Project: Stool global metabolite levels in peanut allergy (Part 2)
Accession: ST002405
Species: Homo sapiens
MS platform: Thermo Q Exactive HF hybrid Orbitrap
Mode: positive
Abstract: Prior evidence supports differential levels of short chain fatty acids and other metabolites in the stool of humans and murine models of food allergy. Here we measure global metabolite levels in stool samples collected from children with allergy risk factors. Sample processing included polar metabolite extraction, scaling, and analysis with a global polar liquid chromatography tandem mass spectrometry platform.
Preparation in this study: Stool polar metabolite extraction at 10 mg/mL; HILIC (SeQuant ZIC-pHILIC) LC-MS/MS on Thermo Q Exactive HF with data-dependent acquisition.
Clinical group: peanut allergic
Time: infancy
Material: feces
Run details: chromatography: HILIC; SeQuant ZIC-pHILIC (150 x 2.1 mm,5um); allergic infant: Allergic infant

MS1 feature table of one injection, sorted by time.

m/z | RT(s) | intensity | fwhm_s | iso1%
229.0922 | 576 | 9.3e5 | 7 | -
379.1726 | 576 | 5.5e5 | 10 | -
91.0549 | 576 | 4.4e5 | 12 | -
147.0445 | 576 | 4.3e5 | 17 | -
203.1396 | 576 | 4.2e5 | 8 | -
218.1033 | 576 | 3.9e5 | 30 | -
175.0582 | 576 | 3.2e5 | 14 | -
318.1313 | 576 | 3.2e5 | 10 | -
261.1069 | 576 | 2.9e5 | 14 | -
288.1931 | 576 | 2.8e5 | 15 | -
389.7050 | 576 | 2.3e5 | 9 | 38
202.0831 | 576 | 2.1e5 | 12 | -
218.1397 | 576 | 1.9e5 | 15 | -
118.0655 | 576 | 1.8e5 | 14 | -
266.1233 | 576 | 1.8e5 | 13 | -
156.0659 | 576 | 1.7e5 | 12 | -
309.1277 | 576 | 1.7e5 | 22 | -
339.1140 | 576 | 1.7e5 | 9 | -
378.1874 | 576 | 1.6e5 | 16 | -
185.0812 | 576 | 1.5e5 | 12 | -
206.1034 | 576 | 1.4e5 | 9 | -
229.2158 | 578 | 7.1e5 | 7 | -
543.2395 | 578 | 6.0e5 | 12 | 31
379.1694 | 578 | 5.6e5 | 22 | -
217.1179 | 578 | 5.3e5 | 13 | 23
274.0934 | 578 | 5.0e5 | 20 | 11
114.0919 | 578 | 4.3e5 | 33 | -
231.1712 | 578 | 4.2e5 | 20 | -
234.0965 | 578 | 3.8e5 | 20 | -
186.0762 | 578 | 3.2e5 | 19 | -
183.0789 | 578 | 2.9e5 | 17 | -
214.1192 | 578 | 2.8e5 | 17 | -
213.1238 | 578 | 2.7e5 | 17 | -
388.2574 | 578 | 2.5e5 | 12 | -
143.0819 | 578 | 2.3e5 | 9 | -
124.0395 | 578 | 2.2e5 | 20 | -
342.1167 | 578 | 2.2e5 | 13 | -
142.0868 | 578 | 2.1e5 | 11 | -
143.0708 | 578 | 2.1e5 | 7 | -
247.1641 | 578 | 2.1e5 | 17 | -
375.2342 | 578 | 2.1e5 | 19 | -
225.0985 | 578 | 2.0e5 | 7 | -
218.1379 | 578 | 1.9e5 | 12 | -
582.2401 | 578 | 1.8e5 | 13 | -
318.2230 | 578 | 1.7e5 | 21 | -
309.1307 | 578 | 1.6e5 | 13 | -
402.2438 | 578 | 1.6e5 | 10 | -
304.1127 | 578 | 1.6e5 | 15 | -
312.1555 | 578 | 1.6e5 | 7 | -
296.1329 | 578 | 1.6e5 | 18 | -
246.0980 | 578 | 1.4e5 | 7 | -
231.1696 | 579 | 4.9e5 | 19 | -
423.1455 | 579 | 3.2e5 | 39 | -
202.0819 | 579 | 2.9e5 | 13 | -
178.1080 | 579 | 2.6e5 | 20 | -
388.2535 | 579 | 2.6e5 | 29 | -
124.0399 | 579 | 2.1e5 | 10 | -
230.1023 | 579 | 1.5e5 | 10 | -
174.0850 | 579 | 1.4e5 | 10 | -
274.0908 | 581 | 7.4e5 | 19 | 7
182.0372 | 581 | 5.4e5 | 11 | -
217.0815 | 581 | 5.2e5 | 15 | -
236.1125 | 581 | 4.6e5 | 21 | -
223.1002 | 581 | 3.9e5 | 10 | -
214.1179 | 581 | 2.8e5 | 15 | -
144.9827 | 581 | 2.6e5 | 15 | -
288.1902 | 581 | 2.4e5 | 18 | -
188.1215 | 581 | 2.2e5 | 10 | -
226.0927 | 581 | 2.1e5 | 8 | -
244.0788 | 581 | 2.1e5 | 19 | -
409.1842 | 581 | 2.0e5 | 11 | -
228.0989 | 581 | 2.0e5 | 5 | -
288.2042 | 581 | 2.0e5 | 20 | -
229.1199 | 581 | 1.9e5 | 19 | -
304.1154 | 581 | 1.8e5 | 11 | -
238.1295 | 581 | 1.7e5 | 15 | -
97.0290 | 581 | 1.6e5 | 10 | -
538.2066 | 581 | 1.6e5 | 12 | -
175.0797 | 581 | 1.6e5 | 10 | -
168.0868 | 581 | 1.5e5 | 25 | -
209.1273 | 581 | 1.5e5 | 15 | -
256.0918 | 583 | 9.3e5 | 17 | 21
217.1190 | 583 | 5.5e5 | 23 | 23
214.0705 | 583 | 4.2e5 | 12 | -
143.0343 | 583 | 3.0e5 | 6 | -
180.0692 | 583 | 2.8e5 | 14 | -
245.0953 | 583 | 2.4e5 | 15 | -
229.0292 | 583 | 2.4e5 | 12 | -
225.0988 | 583 | 2.1e5 | 15 | -
205.0894 | 583 | 2.0e5 | 19 | -
258.1463 | 583 | 1.9e5 | 10 | -
245.1852 | 583 | 1.8e5 | 16 | -
234.0771 | 583 | 1.8e5 | 22 | -
242.1125 | 583 | 1.7e5 | 20 | -
221.1134 | 583 | 1.7e5 | 13 | -
194.6316 | 583 | 1.6e5 | 19 | -
243.1094 | 584 | 6.2e5 | 15 | 9
325.0539 | 584 | 4.8e5 | 12 | -
234.0979 | 584 | 4.7e5 | 22 | -
220.1175 | 584 | 3.2e5 | 19 | -
